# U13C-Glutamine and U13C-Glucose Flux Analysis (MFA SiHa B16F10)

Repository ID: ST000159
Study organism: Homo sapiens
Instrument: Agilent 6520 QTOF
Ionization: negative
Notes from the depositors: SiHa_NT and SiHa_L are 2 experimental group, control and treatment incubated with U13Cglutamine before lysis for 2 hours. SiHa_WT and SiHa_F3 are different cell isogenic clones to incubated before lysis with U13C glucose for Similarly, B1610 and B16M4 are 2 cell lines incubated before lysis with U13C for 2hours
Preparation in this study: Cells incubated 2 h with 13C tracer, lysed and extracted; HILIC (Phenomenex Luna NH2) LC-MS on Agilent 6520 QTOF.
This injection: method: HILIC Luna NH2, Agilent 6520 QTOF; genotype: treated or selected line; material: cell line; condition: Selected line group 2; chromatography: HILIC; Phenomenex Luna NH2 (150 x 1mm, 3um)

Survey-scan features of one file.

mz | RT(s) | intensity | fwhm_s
553.190 | 249 | 1.5e3 | 53
335.137 | 249 | 1.2e3 | 25
314.162 | 249 | 1.2e3 | 35
573.215 | 250 | 2.7e3 | 29
472.205 | 250 | 1.1e3 | 20
907.536 | 250 | 1.0e3 | 28
90.021 | 251 | 2.4e3 | 43
166.061 | 251 | 1.5e3 | 46
291.053 | 251 | 1.4e3 | 5
566.210 | 251 | 1.3e3 | 21
291.095 | 251 | 1.1e3 | 10
131.044 | 252 | 2.5e3 | 14
117.037 | 252 | 2.4e3 | 53
465.164 | 252 | 2.0e3 | 14
153.031 | 252 | 1.7e3 | 54
263.007 | 252 | 1.1e3 | 17
298.149 | 253 | 2.5e3 | 38
255.128 | 253 | 2.4e3 | 4
71.015 | 253 | 1.9e3 | 51
228.204 | 253 | 1.8e3 | 25
455.293 | 253 | 1.8e3 | 9
767.542 | 253 | 1.8e3 | 9
114.031 | 253 | 1.4e3 | 35
343.224 | 253 | 1.4e3 | 17
509.291 | 253 | 1.2e3 | 14
855.520 | 253 | 1.1e3 | 16
353.046 | 254 | 1.6e3 | 12
275.110 | 254 | 1.3e3 | 8
247.169 | 254 | 1.1e3 | 27
277.140 | 255 | 2.8e3 | 26
334.144 | 255 | 1.2e3 | 79
213.185 | 256 | 3.0e3 | 23
867.552 | 256 | 2.3e3 | 6
299.255 | 256 | 2.1e3 | 26
225.186 | 256 | 2.1e3 | 27
389.128 | 256 | 1.2e3 | 26
366.106 | 256 | 1.2e3 | 13
788.528 | 257 | 2.6e3 | 43
272.101 | 257 | 1.7e3 | 6
146.080 | 257 | 1.5e3 | 27
271.222 | 257 | 1.4e3 | 9
791.537 | 257 | 1.3e3 | 9
247.173 | 257 | 1.0e3 | 8
299.258 | 258 | 1.9e3 | 16
343.163 | 258 | 1.9e3 | 59
874.553 | 258 | 1.3e3 | 16
209.073 | 258 | 1.0e3 | 4
916.586 | 259 | 1.5e3 | 74
277.144 | 260 | 2.2e3 | 12
371.155 | 260 | 1.8e3 | 14
188.987 | 260 | 1.3e3 | 20
286.110 | 260 | 1.2e3 | 13
483.232 | 260 | 1.1e3 | 7
151.042 | 261 | 1.9e3 | 21
136.016 | 261 | 1.7e3 | 18
629.435 | 261 | 1.6e3 | 25
897.572 | 261 | 1.5e3 | 15
199.079 | 261 | 1.2e3 | 18
241.084 | 261 | 1.1e3 | 8
213.084 | 262 | 2.2e3 | 32
245.093 | 262 | 1.3e3 | 11
299.199 | 263 | 1.4e3 | 13
430.221 | 263 | 1.4e3 | 19
168.065 | 263 | 1.2e3 | 42
244.068 | 263 | 1.2e3 | 33
811.516 | 263 | 1.1e3 | 29
808.510 | 265 | 1.3e3 | 24
898.582 | 265 | 1.2e3 | 21
782.570 | 266 | 1.8e3 | 36
841.553 | 266 | 1.3e3 | 20
270.209 | 266 | 1.0e3 | 12
914.579 | 267 | 3.2e3 | 70
783.574 | 267 | 1.5e3 | 32
309.172 | 267 | 1.3e3 | 43
895.588 | 268 | 2.5e3 | 71
873.559 | 268 | 1.4e3 | 21
291.102 | 268 | 1.3e3 | 5
389.307 | 269 | 2.0e3 | 66
810.513 | 269 | 1.9e3 | 32
270.151 | 269 | 1.4e3 | 42
241.179 | 269 | 1.3e3 | 13
807.506 | 270 | 1.9e3 | 32
146.082 | 270 | 1.5e3 | 21
212.081 | 271 | 2.3e3 | 11
244.136 | 271 | 2.1e3 | 33
482.292 | 271 | 1.9e3 | 29
197.154 | 272 | 1.0e3 | 20
897.594 | 273 | 1.8e3 | 15
299.133 | 273 | 1.3e3 | 9
850.580 | 273 | 1.2e3 | 12
225.077 | 273 | 1.1e3 | 23
245.089 | 274 | 1.5e3 | 11
200.082 | 274 | 1.5e3 | 36
601.235 | 274 | 1.1e3 | 35
896.584 | 275 | 1.8e3 | 39
357.155 | 275 | 1.5e3 | 13
256.132 | 276 | 1.5e3 | 19
284.267 | 276 | 1.3e3 | 43
312.021 | 276 | 1.1e3 | 21
329.147 | 277 | 1.6e3 | 39
357.158 | 278 | 1.7e3 | 12
479.175 | 278 | 1.3e3 | 52
389.129 | 278 | 1.2e3 | 9
917.587 | 278 | 1.1e3 | 64
272.103 | 280 | 2.6e3 | 52
271.226 | 280 | 2.2e3 | 21
898.597 | 280 | 1.2e3 | 13
390.192 | 280 | 1.2e3 | 23
899.587 | 280 | 1.1e3 | 23
138.019 | 281 | 1.6e3 | 21
772.526 | 281 | 1.3e3 | 8
345.125 | 282 | 1.1e3 | 12
235.180 | 283 | 1.5e3 | 94
229.090 | 283 | 1.4e3 | 53
146.080 | 283 | 1.3e3 | 14
900.614 | 283 | 1.2e3 | 31
212.077 | 284 | 2.1e3 | 42
469.230 | 284 | 1.1e3 | 22
387.180 | 285 | 2.9e3 | 18
156.064 | 285 | 1.5e3 | 35
332.138 | 285 | 1.1e3 | 10
841.563 | 286 | 2.4e3 | 43
897.610 | 286 | 1.9e3 | 28
534.489 | 286 | 1.3e3 | 26
820.571 | 286 | 1.1e3 | 9
873.607 | 287 | 2.2e3 | 8
594.509 | 287 | 2.0e3 | 25
848.599 | 287 | 1.9e3 | 26
821.561 | 287 | 1.4e3 | 10
857.527 | 287 | 1.1e3 | 14
286.105 | 288 | 1.5e3 | 30
201.038 | 289 | 1.3e3 | 15
185.198 | 289 | 1.2e3 | 7
851.601 | 289 | 1.1e3 | 20
225.073 | 289 | 1.1e3 | 12
847.606 | 290 | 2.5e3 | 10
271.228 | 290 | 2.1e3 | 15
600.235 | 290 | 2.0e3 | 60
845.578 | 290 | 1.8e3 | 70
795.560 | 290 | 1.4e3 | 50
794.565 | 290 | 1.3e3 | 44
898.615 | 290 | 1.3e3 | 27
275.109 | 290 | 1.2e3 | 8
205.159 | 290 | 1.1e3 | 32
271.224 | 291 | 2.3e3 | 18
806.988 | 291 | 2.1e3 | 483
877.638 | 292 | 1.0e3 | 15
318.118 | 293 | 3.3e3 | 18
209.071 | 293 | 1.2e3 | 36
793.563 | 294 | 2.6e3 | 44
843.572 | 294 | 2.3e3 | 32
844.565 | 294 | 2.2e3 | 64
458.191 | 294 | 1.3e3 | 48
738.507 | 295 | 2.7e3 | 39
818.566 | 295 | 1.9e3 | 44
261.080 | 295 | 1.1e3 | 10
352.155 | 296 | 2.0e3 | 12
842.571 | 297 | 2.4e3 | 62
847.597 | 297 | 1.8e3 | 16
283.188 | 297 | 1.2e3 | 10
924.644 | 297 | 1.1e3 | 34
289.059 | 298 | 3.3e3 | 5
817.577 | 298 | 2.0e3 | 44
374.173 | 298 | 1.9e3 | 21
229.093 | 299 | 1.7e3 | 18
899.600 | 299 | 1.5e3 | 32
173.117 | 299 | 1.1e3 | 32
369.208 | 299 | 1.1e3 | 6
331.124 | 299 | 1.1e3 | 18
876.627 | 300 | 1.6e3 | 31
896.604 | 300 | 1.4e3 | 35
311.145 | 300 | 1.2e3 | 19
220.057 | 300 | 1.2e3 | 49
375.153 | 300 | 1.1e3 | 15
849.561 | 301 | 2.5e3 | 37
239.023 | 301 | 2.5e3 | 13
391.150 | 301 | 1.4e3 | 11
875.595 | 301 | 1.2e3 | 25
901.596 | 302 | 1.3e3 | 14
851.579 | 302 | 1.2e3 | 7
117.023 | 302 | 1.1e3 | 7
349.151 | 303 | 3.1e3 | 25
874.607 | 303 | 1.9e3 | 57
852.563 | 303 | 1.7e3 | 11
190.050 | 303 | 1.1e3 | 30
714.506 | 304 | 2.2e3 | 44
331.266 | 304 | 1.6e3 | 76
339.037 | 304 | 1.2e3 | 10
93.035 | 305 | 2.3e3 | 89
261.076 | 305 | 1.3e3 | 7
286.099 | 305 | 1.3e3 | 58
260.062 | 305 | 1.1e3 | 10
156.946 | 305 | 1.0e3 | 11
484.219 | 306 | 3.2e3 | 38
346.140 | 306 | 2.7e3 | 35
850.580 | 306 | 1.8e3 | 14
873.603 | 306 | 1.7e3 | 37
871.586 | 307 | 1.9e3 | 55
301.148 | 307 | 1.4e3 | 9
360.016 | 307 | 1.2e3 | 26
298.139 | 307 | 1.2e3 | 23
876.611 | 308 | 1.3e3 | 36
225.068 | 309 | 2.6e3 | 11
287.106 | 309 | 1.3e3 | 15
356.136 | 310 | 2.5e3 | 25
408.156 | 310 | 1.2e3 | 17
352.148 | 311 | 2.5e3 | 15
852.574 | 311 | 1.8e3 | 35
715.511 | 311 | 1.3e3 | 29
282.042 | 311 | 1.3e3 | 17
741.520 | 311 | 1.2e3 | 53
290.100 | 312 | 1.3e3 | 16
315.146 | 312 | 1.1e3 | 9
335.118 | 313 | 2.6e3 | 6
330.117 | 313 | 1.1e3 | 10
321.103 | 313 | 1.1e3 | 10
377.051 | 314 | 2.2e3 | 30
361.008 | 314 | 1.5e3 | 48
388.166 | 314 | 1.5e3 | 16
315.140 | 314 | 1.4e3 | 19
290.047 | 314 | 1.4e3 | 8
369.121 | 314 | 1.2e3 | 32
422.178 | 315 | 2.5e3 | 45
103.055 | 315 | 1.7e3 | 33
880.022 | 315 | 1.6e3 | 239
740.521 | 315 | 1.3e3 | 63
506.190 | 315 | 1.1e3 | 34
416.157 | 315 | 1.1e3 | 15
247.043 | 316 | 2.7e3 | 35
245.091 | 316 | 2.6e3 | 35
246.076 | 316 | 2.1e3 | 44
181.062 | 317 | 3.2e3 | 43
377.151 | 317 | 2.3e3 | 9
391.154 | 317 | 2.1e3 | 17
483.186 | 317 | 1.9e3 | 15
260.060 | 317 | 1.1e3 | 24
253.120 | 317 | 1.1e3 | 5
322.009 | 318 | 1.7e3 | 47
311.136 | 318 | 1.3e3 | 10
445.141 | 318 | 1.2e3 | 7
902.595 | 318 | 1.0e3 | 30
429.160 | 319 | 2.9e3 | 28
282.037 | 319 | 2.2e3 | 49
388.161 | 319 | 1.7e3 | 33
241.076 | 319 | 1.4e3 | 13
876.602 | 319 | 1.3e3 | 10
339.037 | 319 | 1.3e3 | 11
385.152 | 319 | 1.3e3 | 29
117.021 | 319 | 1.3e3 | 47
355.135 | 319 | 1.2e3 | 15
216.039 | 319 | 1.1e3 | 10
513.156 | 320 | 1.3e3 | 28
825.583 | 320 | 1.2e3 | 43
407.165 | 321 | 2.4e3 | 9
299.071 | 321 | 2.0e3 | 35
242.014 | 321 | 1.4e3 | 10
513.161 | 321 | 1.3e3 | 11
249.035 | 321 | 1.2e3 | 8
398.121 | 321 | 1.1e3 | 31
868.583 | 322 | 3.3e3 | 48
407.156 | 322 | 2.3e3 | 106
142.066 | 322 | 2.1e3 | 32
120.039 | 322 | 1.5e3 | 30
194.052 | 322 | 1.4e3 | 48
895.610 | 322 | 1.1e3 | 14
432.152 | 322 | 1.0e3 | 21
360.118 | 323 | 3.3e3 | 54
499.291 | 323 | 2.0e3 | 41
464.194 | 323 | 1.1e3 | 29
557.239 | 324 | 2.8e3 | 37
399.115 | 324 | 2.3e3 | 44
374.123 | 324 | 2.1e3 | 12
277.153 | 324 | 1.3e3 | 14
245.123 | 325 | 1.9e3 | 4
374.167 | 325 | 1.5e3 | 8
461.189 | 326 | 3.1e3 | 37
391.144 | 326 | 2.0e3 | 9
824.579 | 326 | 1.8e3 | 45
341.124 | 326 | 1.5e3 | 40
488.180 | 326 | 1.5e3 | 28
194.049 | 326 | 1.3e3 | 30
291.104 | 327 | 1.8e3 | 7
726.524 | 327 | 1.7e3 | 40
232.927 | 327 | 1.2e3 | 16
292.081 | 327 | 1.1e3 | 10
294.114 | 328 | 1.8e3 | 29
641.210 | 329 | 2.6e3 | 25
205.084 | 329 | 2.2e3 | 28
408.159 | 329 | 2.0e3 | 58
261.059 | 329 | 1.6e3 | 8
241.035 | 329 | 1.3e3 | 8
287.102 | 329 | 1.3e3 | 34
249.031 | 329 | 1.2e3 | 16
494.193 | 329 | 1.2e3 | 23
199.169 | 329 | 1.0e3 | 11
225.067 | 330 | 2.8e3 | 27
374.130 | 330 | 2.4e3 | 10
441.134 | 330 | 1.9e3 | 48
346.128 | 330 | 1.8e3 | 12
265.147 | 330 | 1.3e3 | 66
481.078 | 331 | 1.7e3 | 28
321.105 | 331 | 1.3e3 | 20
310.129 | 332 | 3.0e3 | 21
141.017 | 332 | 2.4e3 | 99
850.593 | 332 | 1.9e3 | 44
355.122 | 332 | 1.3e3 | 9
311.130 | 333 | 1.2e3 | 13
432.151 | 333 | 1.2e3 | 9
315.138 | 333 | 1.1e3 | 14
233.091 | 334 | 2.6e3 | 34
391.137 | 334 | 1.6e3 | 7
520.187 | 334 | 1.3e3 | 10
173.079 | 334 | 1.2e3 | 65
330.110 | 335 | 1.6e3 | 25
355.128 | 335 | 1.3e3 | 10
261.061 | 335 | 1.3e3 | 16
483.210 | 335 | 1.2e3 | 24
851.597 | 335 | 1.1e3 | 41
361.117 | 335 | 1.1e3 | 13
465.166 | 336 | 1.8e3 | 16
535.219 | 336 | 1.6e3 | 39
291.103 | 336 | 1.5e3 | 40
391.147 | 336 | 1.3e3 | 6
188.035 | 336 | 1.1e3 | 26
247.046 | 337 | 1.3e3 | 7
330.106 | 338 | 1.6e3 | 29
146.079 | 338 | 1.2e3 | 23
642.214 | 338 | 1.0e3 | 27
230.137 | 339 | 1.4e3 | 31
389.144 | 340 | 3.0e3 | 6
294.117 | 340 | 1.7e3 | 23
535.213 | 340 | 1.6e3 | 9
115.048 | 341 | 2.4e3 | 8
350.090 | 341 | 1.7e3 | 22
131.061 | 342 | 1.3e3 | 10
468.159 | 342 | 1.3e3 | 9
115.044 | 343 | 3.0e3 | 15
125.023 | 343 | 2.3e3 | 62
807.581 | 343 | 1.6e3 | 57
828.586 | 343 | 1.3e3 | 56
201.038 | 344 | 2.9e3 | 51
386.157 | 344 | 2.1e3 | 35
222.016 | 344 | 1.3e3 | 24
298.989 | 344 | 1.1e3 | 23
805.581 | 345 | 1.4e3 | 69
159.097 | 345 | 1.2e3 | 9
827.597 | 346 | 1.6e3 | 44
752.538 | 347 | 2.4e3 | 63
502.201 | 347 | 2.4e3 | 54
125.021 | 347 | 1.5e3 | 12
129.159 | 347 | 1.4e3 | 15
225.072 | 347 | 1.3e3 | 13
436.159 | 348 | 2.5e3 | 52
804.575 | 349 | 2.1e3 | 59
324.108 | 349 | 1.6e3 | 20
852.607 | 350 | 3.0e3 | 46
826.593 | 350 | 2.5e3 | 58
391.130 | 350 | 1.3e3 | 5
156.944 | 350 | 1.1e3 | 27
374.145 | 350 | 1.0e3 | 6
779.563 | 351 | 1.2e3 | 42
261.057 | 351 | 1.2e3 | 30
164.188 | 351 | 1.1e3 | 18
355.101 | 352 | 1.7e3 | 15
146.082 | 353 | 1.2e3 | 27
806.567 | 353 | 1.1e3 | 55
413.160 | 353 | 1.0e3 | 10
241.075 | 354 | 1.1e3 | 15
831.595 | 354 | 1.1e3 | 27
230.139 | 355 | 1.1e3 | 7
853.611 | 356 | 1.7e3 | 43
168.043 | 356 | 1.3e3 | 109
829.595 | 356 | 1.1e3 | 44
259.105 | 357 | 1.2e3 | 13
320.133 | 357 | 1.1e3 | 11
564.215 | 358 | 2.4e3 | 61
115.045 | 359 | 2.8e3 | 22
372.112 | 359 | 2.7e3 | 47
662.231 | 359 | 1.6e3 | 8
156.947 | 359 | 1.3e3 | 19
285.045 | 360 | 1.6e3 | 15
854.600 | 360 | 1.6e3 | 40
830.592 | 360 | 1.5e3 | 53
247.040 | 360 | 1.1e3 | 10
468.156 | 361 | 1.7e3 | 25
243.083 | 362 | 1.6e3 | 29
292.077 | 362 | 1.4e3 | 18
441.133 | 362 | 1.0e3 | 4
617.235 | 363 | 1.2e3 | 28
855.612 | 363 | 1.2e3 | 34
331.118 | 363 | 1.1e3 | 17
230.137 | 365 | 1.3e3 | 28
831.593 | 365 | 1.1e3 | 22
661.268 | 366 | 1.8e3 | 70
386.141 | 366 | 1.2e3 | 11
289.057 | 367 | 2.6e3 | 35
546.131 | 367 | 1.4e3 | 28
212.077 | 367 | 1.3e3 | 11
243.080 | 368 | 1.4e3 | 10
855.604 | 368 | 1.1e3 | 7
